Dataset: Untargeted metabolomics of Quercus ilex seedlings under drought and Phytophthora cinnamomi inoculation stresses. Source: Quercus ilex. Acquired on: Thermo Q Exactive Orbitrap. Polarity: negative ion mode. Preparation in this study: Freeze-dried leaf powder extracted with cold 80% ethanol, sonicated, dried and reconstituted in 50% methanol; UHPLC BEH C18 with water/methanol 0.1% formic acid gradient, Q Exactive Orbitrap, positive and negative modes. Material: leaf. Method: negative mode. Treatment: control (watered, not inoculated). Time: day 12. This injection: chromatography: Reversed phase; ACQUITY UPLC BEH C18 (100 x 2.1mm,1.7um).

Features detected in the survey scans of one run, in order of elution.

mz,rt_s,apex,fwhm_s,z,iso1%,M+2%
686.0648,246,9.0e5,3,2,86,-
508.1006,247,2.3e6,3,2,57,-
1017.2101,247,1.5e6,4,1,62,20
419.1193,247,8.9e5,3,1,17,-
479.0830,247,8.1e5,4,1,29,-
78.9590,248,2.2e6,19,-,-,-
691.1064,248,1.7e6,3,1,28,9
481.0987,248,4.4e6,3,1,24,4
709.0783,248,2.5e6,3,2,70,-
652.1325,248,2.8e6,4,2,65,-
785.0841,248,1.6e6,5,1,34,11
392.0384,248,1.0e6,3,2,40,-
607.1455,248,2.9e6,3,1,35,7
305.0664,248,9.0e5,3,1,15,-
527.1402,249,2.2e6,2,1,23,4
451.2184,249,5.7e6,3,1,21,5
748.1095,249,2.4e6,3,2,71,-
881.1933,250,7.6e6,5,1,51,16
465.1036,250,2.5e6,3,1,24,-
577.6319,250,1.3e6,3,-,-,-
625.1159,250,1.1e6,4,2,52,-
720.1588,250,5.0e6,14,2,74,-
167.0712,250,1.8e6,3,1,11,-
165.0555,251,1.6e6,3,1,12,-
112.9820,251,1.5e6,9,-,-,-
439.1607,251,8.8e5,3,1,26,-
293.0303,251,1.6e6,3,1,15,-
413.1662,252,2.1e6,3,1,15,-
591.1142,252,4.3e6,4,1,38,-
285.0403,252,1.9e6,3,1,17,-
421.1136,252,1.8e6,3,1,22,-
645.1223,252,1.6e6,3,1,36,11
303.0508,252,7.1e6,4,1,15,2
675.1115,252,4.6e6,3,1,34,8
691.1279,252,1.3e6,3,1,38,-
745.1397,252,8.5e5,3,1,44,15
401.1086,253,7.1e6,3,1,20,3
575.1192,253,1.5e6,4,-,-,-
660.1298,253,8.1e5,15,-,-,-
329.0876,253,2.0e6,3,1,15,-
375.0929,253,1.0e6,3,1,17,-
427.0644,253,8.3e5,3,1,14,-
581.0911,254,1.5e6,3,1,23,-
597.1068,254,1.2e6,3,1,29,-
551.0389,254,1.0e6,3,2,57,-
729.1479,254,8.8e5,2,-,-,-
437.1087,254,2.8e6,3,1,27,-
327.1083,254,1.8e6,3,1,16,-
633.0730,255,4.3e6,3,2,56,-
483.0781,255,3.3e6,3,1,24,6
112.9815,255,1.7e6,14,-,-,-
353.0875,255,1.0e6,3,1,22,-
603.0702,255,5.6e6,3,2,60,-
299.0770,255,1.5e6,3,1,15,-
864.6922,255,1.1e6,27,1,74,18
594.0649,255,9.4e5,3,2,75,-
439.1608,255,3.7e6,3,1,23,5
963.1754,255,1.0e6,4,1,51,25
348.1297,256,8.7e6,3,1,17,3
377.0875,256,2.5e6,4,1,21,-
652.1326,256,1.8e6,5,2,76,-
584.1060,256,2.6e6,2,2,64,-
181.0505,256,1.7e6,3,1,11,-
144.0453,256,1.4e6,3,-,-,-
188.0352,256,5.1e6,3,1,11,-
860.0813,256,9.8e5,3,2,97,-
407.1345,256,9.4e5,4,1,24,-
593.1297,257,2.3e6,3,1,34,7
325.0926,257,1.9e6,3,1,23,-
458.1302,257,1.4e6,3,1,21,-
249.1342,257,1.1e6,3,1,12,-
469.1713,257,3.7e6,3,1,26,5
542.0336,257,2.1e6,2,2,48,-
647.1979,257,1.4e6,4,1,41,9
436.0881,258,8.0e5,2,1,28,-
868.2093,258,8.0e5,16,1,24,-
369.0823,258,2.2e6,3,1,19,-
864.1901,258,1.3e6,21,-,-,-
723.1925,258,1.0e6,4,1,44,-
219.1236,258,9.3e5,2,-,-,-
485.0914,258,8.9e5,3,1,18,-
148.0767,258,8.8e5,3,-,-,-
121.0293,259,2.4e6,3,1,7,-
177.0192,259,1.3e6,3,1,10,-
686.0651,259,1.2e6,5,2,73,-
527.1400,259,1.2e6,2,1,27,-
567.0964,260,1.7e6,3,1,27,-
822.0998,260,8.7e5,2,2,71,-
395.1920,260,4.2e6,3,1,19,5
382.1141,260,2.8e6,3,1,19,-
827.1229,260,1.7e6,2,1,43,14
551.0806,260,1.6e6,4,1,23,7
511.1088,260,1.2e6,2,1,25,-
445.1350,260,1.2e6,2,1,24,-
401.1449,260,8.0e5,3,1,30,-
467.0359,261,2.3e6,3,2,48,-
489.0805,261,8.8e5,3,1,20,33
175.0610,261,8.6e5,3,-,-,-
860.0817,261,1.9e6,2,2,84,-
165.0191,262,1.8e6,3,1,11,-
